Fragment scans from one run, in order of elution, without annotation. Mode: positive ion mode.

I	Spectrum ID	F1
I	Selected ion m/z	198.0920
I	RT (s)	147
82.065/129;87.023/284;88.969/159
89.048/134;102.052/154;104.053/149
106.064/736;110.077/164;115.021/1000
122.072/134;132.082/293;133.034/209
136.078/169;147.091/154;149.043/174
153.136/124;156.076/194;157.076/184
160.040/139;164.055/318;172.096/149
173.973/264;175.090/333;176.971/343
177.100/696;181.096/512;181.136/149
198.093/572
END

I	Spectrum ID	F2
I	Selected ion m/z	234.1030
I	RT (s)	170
87.027/505;106.066/570;115.018/280
115.056/159;117.104/234;130.066/182
132.084/402;133.032/243;133.088/168
142.038/182;144.083/243;147.095/201
149.097/173;151.087/178;159.094/215
160.042/678;161.045/229;165.068/262
174.103/294;175.087/500;184.095/243
192.066/173;205.133/257;208.106/192
210.095/215;211.072/168;216.099/1000
217.096/388
END

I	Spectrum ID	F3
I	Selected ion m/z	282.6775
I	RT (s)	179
86.096/241;87.058/139;114.036/267
116.066/132;117.068/102;126.023/1000
129.102/109;130.067/132;130.090/125
134.095/77;136.076/132;143.075/98
159.093/80;160.043/886;161.045/137
162.042/77;167.085/116;175.025/77
188.026/93;193.098/139;194.103/80
209.131/116;235.097/105;239.146/128
243.103/109;247.108/87;264.144/91
280.109/105
END

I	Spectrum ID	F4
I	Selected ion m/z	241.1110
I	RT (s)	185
83.057/112;86.097/1000;87.029/221
106.064/231;109.074/122;115.022/244
129.102/115;130.064/122;132.081/119
133.031/125;139.116/141;140.117/160
147.091/115;157.080/253;158.077/189
160.044/949;164.070/237;166.092/115
167.107/282;169.077/138;173.072/179
174.059/196;192.068/228;192.114/304
209.090/151;210.093/128;219.150/420
241.112/308
END

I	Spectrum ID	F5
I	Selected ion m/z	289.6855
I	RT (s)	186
81.070/53;86.094/189;108.012/111
111.072/55;114.035/115;116.070/232
120.081/122;126.022/1000;130.065/58
134.098/48;160.043/148;164.151/51
170.066/69;211.094/50;213.118/57
216.060/51;217.052/53;223.153/65
226.164/66;227.173/57;235.150/55
236.060/57;255.869/66;258.811/54
270.163/59;285.175/59;287.850/55
289.688/216
END

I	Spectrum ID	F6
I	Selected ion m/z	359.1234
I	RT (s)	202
86.096/34;87.026/82;106.065/283
114.037/120;115.021/80;123.027/29
128.054/66;134.061/30;160.043/1000
161.047/75;162.041/35;173.073/34
174.059/98;175.089/53;191.085/64
199.182/44;201.067/90;217.064/30
227.176/30;259.072/54;279.111/31
307.113/69;324.138/326;325.137/77
333.090/240;334.097/42;337.128/106
350.117/34
END

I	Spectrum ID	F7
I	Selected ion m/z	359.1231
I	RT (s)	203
87.026/52;106.066/280;114.037/116
115.022/69;116.071/30;128.053/43
133.032/45;146.061/37;160.043/1000
161.046/77;162.040/47;173.072/32
174.059/115;175.088/67;191.084/75
201.066/83;254.092/35;259.072/46
279.114/57;306.120/36;307.111/58
324.138/346;325.142/57;329.115/58
333.092/236;334.095/48;337.129/131
350.118/36
END

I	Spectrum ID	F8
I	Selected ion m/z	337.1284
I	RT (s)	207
87.027/82;106.065/312;114.038/153
115.021/80;118.065/51;128.054/89
130.067/53;146.062/47;160.044/1000
161.046/109;162.038/66;173.073/46
174.059/145;175.088/86;189.073/39
191.083/97;201.067/100;213.067/39
254.090/55;259.075/52;289.098/40
306.118/46;307.111/79;324.138/369
325.141/71;333.091/206;334.095/65
337.127/148
END

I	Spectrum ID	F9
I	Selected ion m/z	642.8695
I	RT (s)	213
86.095/119;120.077/96;130.085/73
136.076/167;160.043/110;169.097/71
169.135/69;185.096/80;199.107/70
211.144/209;212.105/90;213.123/126
217.139/75;229.155/101;255.145/86
261.124/79;272.170/113;279.097/67
294.175/86;295.145/191;296.147/70
334.096/69;426.236/85;633.864/101
640.351/89;641.273/81;641.352/138
642.871/1000
END

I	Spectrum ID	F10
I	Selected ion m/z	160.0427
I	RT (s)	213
86.099/96;114.016/121;114.034/275
114.058/193;114.974/246;117.931/68
117.959/111;118.959/75;127.082/64
127.971/39;134.027/46;142.030/121
143.083/68;144.097/89;145.057/64
146.958/57;160.041/1000
END

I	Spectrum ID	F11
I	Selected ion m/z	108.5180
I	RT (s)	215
87.006/1000;96.012/460;97.009/242
98.018/306;99.001/177
END

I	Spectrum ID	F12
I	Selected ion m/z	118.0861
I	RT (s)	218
94.944/195;118.088/1000
END

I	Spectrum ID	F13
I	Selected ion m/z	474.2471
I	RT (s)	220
86.095/583;106.060/561;116.070/1000
120.082/674;130.049/576;130.086/591
133.104/394;143.084/568;155.080/417
159.091/568;160.042/962;163.107/508
199.152/523;209.138/386;211.089/394
227.169/462;229.119/424;253.146/583
256.181/462;284.150/492;287.088/394
299.202/523;317.214/485;333.087/500
422.239/477;458.253/689;460.248/477
472.240/568
END

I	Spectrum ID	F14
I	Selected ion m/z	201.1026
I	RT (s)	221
114.975/48;117.936/11;128.110/24
128.952/16;133.099/19;135.943/77
140.035/16;146.960/35;157.087/24
158.963/131;173.110/51;175.120/29
176.835/12;176.971/163;177.960/22
182.966/25;183.093/220;184.096/40
186.082/45;201.103/1000
END

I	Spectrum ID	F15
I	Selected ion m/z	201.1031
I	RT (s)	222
114.051/13;114.974/43;119.085/13
125.095/15;128.058/14;128.948/31
129.071/16;129.950/22;135.948/12
153.964/28;155.055/13;155.976/21
158.963/99;169.053/16;175.084/19
176.974/97;177.958/15;178.020/16
179.146/16;183.091/138;184.036/26
184.095/35;184.966/19;188.936/19
192.071/20;195.967/68;196.965/15
201.104/1000
END

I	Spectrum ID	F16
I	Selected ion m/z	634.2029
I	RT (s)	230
76.960/23;140.996/24;161.092/22
253.198/34;283.121/22;304.129/27
333.170/21;338.259/42;339.651/27
351.136/28;403.206/28;462.271/74
494.265/28;499.286/40;500.209/83
518.221/111;519.230/46;534.227/49
536.236/1000;537.237/265;538.235/85
539.237/53;551.203/36;554.245/200
555.243/55;630.848/25;631.347/33
632.394/27
END

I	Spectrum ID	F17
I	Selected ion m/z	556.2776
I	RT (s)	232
126.022/551;133.101/111;199.149/153
201.162/78;208.066/124;209.130/132
211.148/92;214.164/73;227.145/137
229.160/159;239.182/74;319.244/151
337.252/473;351.237/74;355.264/144
462.266/1000;463.271/357;464.272/120
480.276/848;481.282/394;494.263/85
498.288/546;499.291/279;500.288/78
516.303/78;518.230/84;536.227/208
554.246/633
END

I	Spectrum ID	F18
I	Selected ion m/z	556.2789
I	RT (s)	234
126.022/314;128.020/90;161.133/66
199.150/83;208.064/100;209.132/70
213.126/72;227.147/114;227.181/67
319.242/139;337.256/408;338.254/128
355.267/77;462.267/945;463.271/257
476.242/73;480.208/66;480.277/1000
481.282/266;482.279/95;498.287/589
499.294/155;516.294/87;536.229/94
537.235/82;553.267/66;554.169/65
554.247/682
END

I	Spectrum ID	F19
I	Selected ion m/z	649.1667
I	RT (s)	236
106.067/265;126.024/246;160.041/412
199.147/224;213.124/233;259.074/214
295.244/214;319.240/236;337.252/403
381.153/240;462.269/1000;463.268/447
464.267/351;480.278/601;481.283/316
482.277/320;498.288/450;499.294/268
516.188/588;533.189/508;534.190/278
540.199/230;550.232/224;551.200/543
552.204/764;553.203/252;570.213/329
647.351/246
END

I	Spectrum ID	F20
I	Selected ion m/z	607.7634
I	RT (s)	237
106.064/345;120.081/213;126.021/468
157.101/121;160.046/434;163.112/163
187.145/134;191.083/102;197.136/109
202.081/100;209.130/238;217.145/115
227.134/109;227.178/94;228.188/96
333.094/340;337.255/211;355.261/161
381.160/184;382.176/106;462.262/311
463.269/192;480.278/1000;481.283/265
498.286/115;507.269/102;540.185/390
557.310/100
END

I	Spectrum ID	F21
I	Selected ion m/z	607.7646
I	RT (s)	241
106.065/663;126.023/647;159.121/143
160.041/523;160.119/118;173.137/179
187.109/132;191.083/324;201.066/143
208.063/192;213.064/120;213.127/132
296.138/130;314.144/121;324.135/136
333.092/572;337.248/312;355.262/212
381.152/183;462.266/773;463.267/158
478.260/134;480.276/1000;481.282/201
496.280/190;498.283/239;540.194/578
541.192/255
END

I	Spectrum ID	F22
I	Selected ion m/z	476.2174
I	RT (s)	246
116.070/43;117.036/41;119.085/83
122.029/82;125.099/33;126.024/117
147.117/42;164.038/248;185.133/49
199.146/33;207.116/39;209.139/48
211.117/53;213.123/1000;214.125/172
227.139/40;249.163/118;267.175/304
268.171/47;283.181/37;295.173/56
313.181/106;319.236/36;337.251/58
430.225/34;462.265/90;474.343/36
476.211/46
END

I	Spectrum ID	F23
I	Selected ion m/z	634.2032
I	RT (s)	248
126.020/48;160.047/43;161.094/35
163.110/45;198.253/32;208.065/39
209.139/38;215.140/30;243.125/35
269.207/29;333.092/36;337.254/50
405.268/30;462.265/78;500.213/173
501.223/35;518.231/129;534.229/89
535.219/46;536.234/1000;537.241/388
538.232/72;542.251/34;552.236/42
554.245/141;555.243/42;595.885/35
601.299/32
END

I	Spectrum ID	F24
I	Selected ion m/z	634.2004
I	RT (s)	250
86.099/40;110.074/37;120.081/38
132.103/40;161.096/84;173.126/46
195.108/53;197.135/52;226.124/37
337.253/40;462.203/38;462.268/75
499.292/53;500.214/117;504.160/43
513.751/35;518.229/91;519.226/61
534.232/99;536.234/1000;537.234/367
538.237/134;554.128/38;554.250/183
555.240/45;588.321/35;613.261/43
632.382/44
END

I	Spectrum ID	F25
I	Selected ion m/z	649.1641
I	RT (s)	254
110.070/143;136.078/110;173.094/118
211.147/106;277.093/125;283.182/88
319.242/94;337.255/110;462.267/223
463.270/104;515.179/281;516.187/691
517.180/96;518.080/88;518.175/92
533.187/496;534.189/275;535.191/169
549.204/131;550.191/112;551.202/783
552.207/1000;554.200/139;569.209/90
570.211/100;622.984/96;640.647/88
641.319/116
END

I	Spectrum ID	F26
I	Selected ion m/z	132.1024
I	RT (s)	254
86.096/1000;104.010/58;113.964/85
132.104/686
END

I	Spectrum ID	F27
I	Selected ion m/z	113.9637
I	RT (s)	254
91.517/64;91.604/60;91.668/98
99.005/106;101.510/153;113.964/1000
END

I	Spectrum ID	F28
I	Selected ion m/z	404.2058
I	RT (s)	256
85.065/129;110.076/117;111.049/109
126.053/151;130.051/1000;131.051/163
143.103/107;145.105/109;160.043/129
161.095/168;163.104/175;164.039/224
193.117/100;203.156/161;205.156/185
221.151/114;223.168/350;257.166/126
277.186/122;308.166/613;341.181/105
361.116/100;379.206/124;384.188/139
386.207/156;388.179/114;402.227/316
402.287/187
END

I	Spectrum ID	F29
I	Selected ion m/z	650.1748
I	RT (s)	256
86.099/124;120.077/105;131.071/86
208.064/82;255.115/82;263.115/102
361.675/77;408.083/98;462.268/196
500.162/84;501.160/117;514.172/117
515.175/130;516.191/462;517.190/138
532.199/82;533.185/455;534.195/371
535.202/84;550.226/119;551.200/976
552.205/1000;553.210/489;554.217/121
570.209/119;638.011/102;647.304/79
647.352/98
END

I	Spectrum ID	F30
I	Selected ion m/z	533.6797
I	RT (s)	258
86.096/90;106.065/101;114.036/96
126.024/115;160.044/1000;161.047/85
163.112/105;174.058/137;186.078/83
191.085/107;201.064/172;204.088/232
216.085/86;256.116/87;259.079/146
324.141/218;333.092/384;334.104/86
381.155/111;387.263/79;408.278/103
432.165/150;432.669/80;481.282/90
511.678/476;512.185/183;513.285/168
531.269/161
END

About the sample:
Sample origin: Mus musculus
Instrument: maXis
Sample: health: NASH, obesity, HCC,CD8KO, ABX; treatment: high-fat diet; antibiotics: ampicillin, vancomycin, neomycin, metronidazole; material: feces; genotype: Cd8a knockout; strain: C57Bl/6; method: reverse phase C18, ESI positive, maXis Impact HD; extract: ethanol-water (9:1); time: 11 months
Dataset: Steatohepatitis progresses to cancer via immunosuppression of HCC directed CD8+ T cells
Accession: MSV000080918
